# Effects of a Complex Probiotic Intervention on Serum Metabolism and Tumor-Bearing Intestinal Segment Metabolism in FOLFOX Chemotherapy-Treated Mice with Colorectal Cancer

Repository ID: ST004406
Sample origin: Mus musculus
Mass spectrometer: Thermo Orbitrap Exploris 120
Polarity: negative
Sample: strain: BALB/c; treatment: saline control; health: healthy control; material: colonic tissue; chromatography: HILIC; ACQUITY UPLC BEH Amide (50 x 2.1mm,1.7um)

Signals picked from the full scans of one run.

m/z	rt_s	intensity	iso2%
206.020	84	1.3e5	-
135.920	84	1.2e6	-
512.267	84	7.4e5	-
198.907	84	2.8e5	-
551.267	84	2.1e5	-
204.924	84	1.7e5	-
278.029	84	1.5e5	-
121.944	85	1.1e6	-
162.939	85	7.9e5	-
251.078	85	6.2e5	-
116.972	85	5.7e5	-
192.989	85	4.3e5	-
294.008	85	2.3e5	-
118.969	85	2.3e5	-
305.047	85	1.4e5	-
226.815	85	1.3e5	-
220.897	85	1.3e5	-
253.092	86	4.9e5	-
114.019	86	3.3e5	-
261.133	86	2.3e5	-
217.034	86	1.6e5	-
234.062	86	1.3e5	-
270.074	86	1.3e5	-
129.055	86	4.5e5	-
121.029	86	4.2e5	-
117.928	86	2.2e5	-
172.097	86	2.0e5	-
165.019	87	1.7e6	-
164.021	87	9.5e5	-
259.042	87	7.0e5	-
94.980	87	6.5e5	-
367.944	87	1.5e5	-
412.090	87	1.4e5	-
116.928	88	1.9e6	-
190.035	88	1.1e6	-
266.994	88	1.1e6	-
195.010	88	1.0e6	-
220.031	88	9.8e5	-
114.030	88	9.2e5	-
282.967	88	7.1e5	-
214.995	88	5.1e5	-
158.033	88	4.5e5	-
339.057	88	3.1e5	-
188.035	88	3.0e5	-
140.010	88	2.9e5	-
351.056	88	2.4e5	-
242.052	88	1.9e5	-
242.014	88	1.8e5	-
315.056	88	1.8e5	-
327.766	88	1.8e5	-
283.059	88	1.4e5	-
314.054	88	1.3e5	-
97.004	88	9.2e5	-
239.039	88	2.4e5	-
230.968	88	2.4e5	-
337.061	88	2.1e5	-
216.992	88	2.0e5	-
82.954	88	1.9e5	-
278.051	88	1.8e5	-
288.928	88	1.7e5	-
290.925	88	1.7e5	-
340.925	88	1.6e5	-
492.344	88	1.6e5	-
256.068	88	1.6e5	-
353.035	88	1.3e5	-
237.054	89	8.9e5	-
243.170	89	8.6e5	-
88.004	89	5.8e5	-
197.012	89	2.0e5	-
204.066	89	1.5e5	-
192.066	90	1.4e6	-
174.022	90	3.8e5	-
311.167	90	2.3e5	-
181.050	90	1.7e5	-
164.057	90	1.7e5	-
127.014	90	1.3e5	-
371.242	90	2.6e5	-
99.021	90	1.9e5	-
315.123	90	1.9e5	-
162.041	91	3.4e5	-
225.926	91	2.6e5	-
242.995	92	5.6e5	-
167.034	92	1.9e5	-
305.054	92	4.4e5	-
155.983	92	3.8e5	-
332.072	92	2.7e5	-
191.078	92	2.5e5	-
374.174	92	2.2e5	-
466.328	92	1.9e5	-
263.139	92	1.8e5	-
171.957	92	1.6e5	-
472.276	92	1.4e5	-
307.050	92	1.3e5	-
192.033	93	7.3e5	-
98.027	93	6.1e5	-
443.255	93	4.1e5	35
98.029	93	3.9e5	-
437.169	93	2.0e5	-
410.150	93	1.9e5	-
101.034	93	1.9e5	-
224.961	94	7.4e5	-
467.300	94	7.1e5	-
141.980	94	3.7e5	-
240.935	94	3.2e5	-
197.942	94	3.0e5	-
470.277	94	2.8e5	-
276.071	94	2.3e5	-
213.916	94	1.5e5	-
261.126	94	1.5e5	-
407.279	94	4.8e5	-
131.034	94	2.9e5	-
476.313	94	2.5e5	-
112.040	94	2.4e5	-
257.042	94	2.4e5	-
112.015	94	1.7e5	-
519.280	94	1.7e5	-
143.071	94	1.5e5	-
157.980	94	1.4e5	-
334.085	95	4.5e5	-
159.029	95	3.4e5	-
458.347	95	2.5e5	-
224.048	95	2.3e5	-
87.045	95	2.1e5	-
434.302	95	1.8e5	-
546.299	95	1.3e5	-
223.075	96	1.2e6	-
182.075	96	9.7e5	-
188.092	96	8.9e5	-
102.031	96	8.7e5	-
241.040	96	8.1e5	-
268.059	96	6.1e5	-
180.027	96	6.0e5	-
111.947	96	5.7e5	-
375.108	96	5.6e5	-
180.033	96	4.7e5	-
219.058	96	4.3e5	-
265.084	96	4.0e5	-
257.014	96	3.7e5	-
99.021	96	3.1e5	-
139.092	96	2.9e5	-
243.037	96	2.9e5	-
357.097	96	2.8e5	-
284.033	96	2.3e5	-
468.303	96	2.3e5	-
524.317	96	2.3e5	-
374.123	96	2.2e5	-
304.095	96	2.2e5	-
497.300	96	2.1e5	-
160.993	96	2.1e5	-
259.012	96	1.6e5	-
221.055	96	1.6e5	-
310.114	96	1.5e5	-
845.628	96	1.3e6	59
869.673	96	1.2e6	-
872.647	96	1.0e6	-
450.297	96	5.6e5	-
176.038	96	4.3e5	-
870.631	96	3.5e5	-
843.613	96	3.5e5	-
354.039	96	1.8e5	-
98.028	97	4.0e5	-
143.991	97	2.6e5	-
908.683	97	1.6e5	-
215.032	97	1.4e5	-
446.181	97	1.4e5	-
273.006	98	1.6e6	-
867.657	98	3.8e5	-
333.111	98	3.1e5	-
172.097	98	3.0e5	-
185.038	98	2.9e5	-
219.038	98	2.6e5	-
213.066	98	2.0e5	-
197.807	98	1.9e5	-
199.037	98	1.4e6	-
844.616	98	2.9e5	-
99.021	98	2.8e5	-
843.658	98	2.3e5	-
396.106	98	2.0e5	-
817.597	98	1.8e5	-
841.642	98	1.6e5	-
117.055	99	9.2e5	-
233.029	99	6.9e5	-
201.034	99	5.6e5	-
818.600	99	4.6e5	-
240.035	99	4.5e5	-
163.060	99	3.0e5	-
99.006	99	2.5e5	-
256.012	99	2.2e5	-
132.946	99	1.8e5	-
405.203	99	1.5e5	-
88.012	99	1.4e5	-
79.957	100	1.3e6	-
102.019	100	6.1e5	-
174.991	100	3.8e5	-
815.625	100	3.8e5	-
296.099	100	3.3e5	-
293.064	100	3.0e5	-
72.009	100	2.7e5	-
192.958	100	2.4e5	-
218.005	100	2.2e5	-
228.027	100	2.1e5	-
176.980	100	1.8e5	-
195.810	100	1.7e5	-
257.088	100	1.5e5	-
631.370	100	1.4e5	-
131.993	100	1.3e5	-
151.039	100	7.9e5	-
295.061	100	2.6e5	-
107.050	100	2.5e5	-
148.040	100	2.2e5	-
397.993	100	1.5e5	-
452.103	100	1.4e5	-
359.094	100	1.3e5	-
155.001	101	1.2e6	-
158.082	101	1.1e6	-
790.570	101	7.0e5	-
227.201	101	4.1e5	-
405.263	101	3.9e5	-
382.080	101	3.6e5	-
822.511	101	3.2e5	54
849.530	101	3.0e5	-
865.504	101	2.6e5	-
211.027	101	2.6e5	-
275.031	101	2.6e5	-
248.012	101	2.5e5	-
838.485	101	2.3e5	-
142.050	101	1.9e5	-
148.043	101	1.7e5	-
795.493	101	1.7e5	-
285.206	101	1.5e5	-
811.466	101	1.4e5	-
820.497	101	1.4e5	-
179.037	101	1.4e5	-
380.027	101	1.4e5	-
187.097	101	1.4e5	-
797.491	101	1.4e5	-
735.518	102	1.2e6	-
763.551	102	1.2e6	-
762.538	102	1.1e6	-
787.594	102	1.1e6	-
544.375	102	7.5e5	-
542.338	102	5.0e5	45
453.153	102	4.4e5	-
789.611	102	4.0e5	-
154.050	102	3.4e5	-
231.044	102	3.3e5	-
253.048	102	3.2e5	-
219.977	102	2.5e5	-
197.056	102	2.5e5	-
182.012	102	2.4e5	-
561.168	102	2.0e5	-
619.311	102	1.9e5	-
236.991	102	1.7e5	-
164.071	102	1.4e5	-
156.990	102	1.7e6	-
386.074	102	1.5e6	-
115.039	102	9.8e5	-
532.375	102	7.8e5	-
569.355	102	7.6e5	-
83.025	102	2.9e5	-
158.060	102	2.5e5	-
625.298	102	2.1e5	-
602.298	102	2.0e5	-
118.041	102	2.0e5	-
592.396	102	2.0e5	-
798.574	102	1.9e5	-
84.951	102	1.7e5	-
294.039	102	1.7e5	-
576.318	102	1.7e5	-
859.555	102	1.6e5	-
590.381	102	1.5e5	-
152.071	102	1.4e5	-
819.538	102	1.4e5	-
351.083	102	1.4e5	-
81.949	102	1.3e5	-
112.985	103	8.4e5	-
800.589	103	6.1e5	-
177.040	103	4.7e5	-
803.588	103	4.2e5	-
805.599	103	3.5e5	43
142.020	103	2.9e5	-
95.025	103	2.7e5	-
843.583	103	2.6e5	-
454.118	103	2.1e5	-
322.113	103	2.0e5	-
219.174	103	1.8e5	-
652.315	103	1.7e5	-
185.056	103	1.6e5	-
401.085	103	1.4e5	-
605.390	103	1.4e5	-
80.965	104	1.4e6	-
516.343	104	9.7e5	-
626.344	104	8.7e5	20
736.522	104	6.7e5	-
603.376	104	6.1e5	-
504.344	104	4.6e5	-
142.025	104	4.3e5	-
608.387	104	3.8e5	-
84.620	104	3.6e5	-
605.319	104	3.3e5	-
555.339	104	3.1e5	-
379.098	104	3.0e5	-
456.100	104	2.8e5	-
99.021	104	2.5e5	-
630.374	104	2.5e5	-
183.027	104	2.4e5	-
572.331	104	2.3e5	-
781.460	104	2.2e5	-
710.385	104	2.2e5	-
578.298	104	2.2e5	-
662.340	104	2.2e5	-
235.973	104	2.1e5	-
184.061	104	1.9e5	-
588.363	104	1.8e5	-
112.003	104	1.8e5	-
172.957	104	1.7e5	-
616.329	104	1.6e5	-
755.443	104	1.6e5	-
84.732	104	1.5e5	-
530.359	104	1.4e5	-
622.328	104	1.4e5	-
158.988	104	1.3e5	-
566.344	104	7.3e5	-
110.975	104	7.2e5	-
374.074	104	6.0e5	-
441.089	104	5.7e5	-
733.547	104	4.4e5	-
606.374	104	3.8e5	-
747.563	104	3.7e5	-
522.272	104	3.5e5	-
646.367	104	3.5e5	-
553.325	104	3.1e5	-
997.695	104	2.4e5	-
86.024	104	2.2e5	-
294.077	104	1.9e5	-
455.176	104	1.8e5	-
199.087	105	1.3e6	-
602.343	105	1.0e6	14
552.364	105	7.4e5	-
146.027	105	5.7e5	-
549.290	105	4.6e5	-
371.242	105	4.3e5	-
162.022	105	3.0e5	-
682.354	105	2.7e5	-
543.324	105	2.3e5	-
565.326	105	2.0e5	-
124.040	105	1.7e5	-
174.022	105	1.5e5	-
239.076	105	1.4e5	-
478.328	106	1.8e6	-
969.663	106	1.6e6	-
967.648	106	1.6e6	-
580.360	106	1.3e6	-
562.349	106	1.2e6	-
577.359	106	1.0e6	-
955.647	106	9.6e5	-
546.316	106	8.0e5	-
620.352	106	6.1e5	-
290.051	106	5.4e5	-
742.383	106	5.0e5	-
905.515	106	4.8e5	-
562.290	106	4.8e5	-
756.400	106	4.6e5	-
547.274	106	4.4e5	-
636.322	106	3.8e5	-
144.030	106	3.8e5	-
272.040	106	3.7e5	-
520.256	106	3.5e5	-
224.032	106	3.3e5	-
1043.701	106	3.3e5	-
753.428	106	3.2e5	-
563.248	106	3.0e5	-
584.374	106	2.8e5	-
392.181	106	2.7e5	-
550.349	106	2.7e5	-
652.343	106	2.5e5	-
1020.659	106	2.3e5	-
166.061	106	1.8e5	-
583.374	106	1.7e5	-
751.411	106	1.6e5	-
544.299	106	1.5e6	-
526.294	106	1.4e6	-
256.235	106	1.3e6	-
953.632	106	1.3e6	-
560.273	106	8.9e5	-
740.368	106	8.2e5	-
366.134	106	8.1e5	-
951.616	106	7.9e5	-
73.029	106	7.5e5	-
1017.684	106	6.5e5	-
485.090	106	5.8e5	-
423.153	106	5.2e5	-
289.066	106	4.3e5	-
878.494	106	4.1e5	-
474.296	106	4.0e5	-
965.633	106	3.7e5	-
869.550	106	3.5e5	-
149.996	106	3.1e5	-
642.358	106	3.0e5	-
134.047	106	2.9e5	-
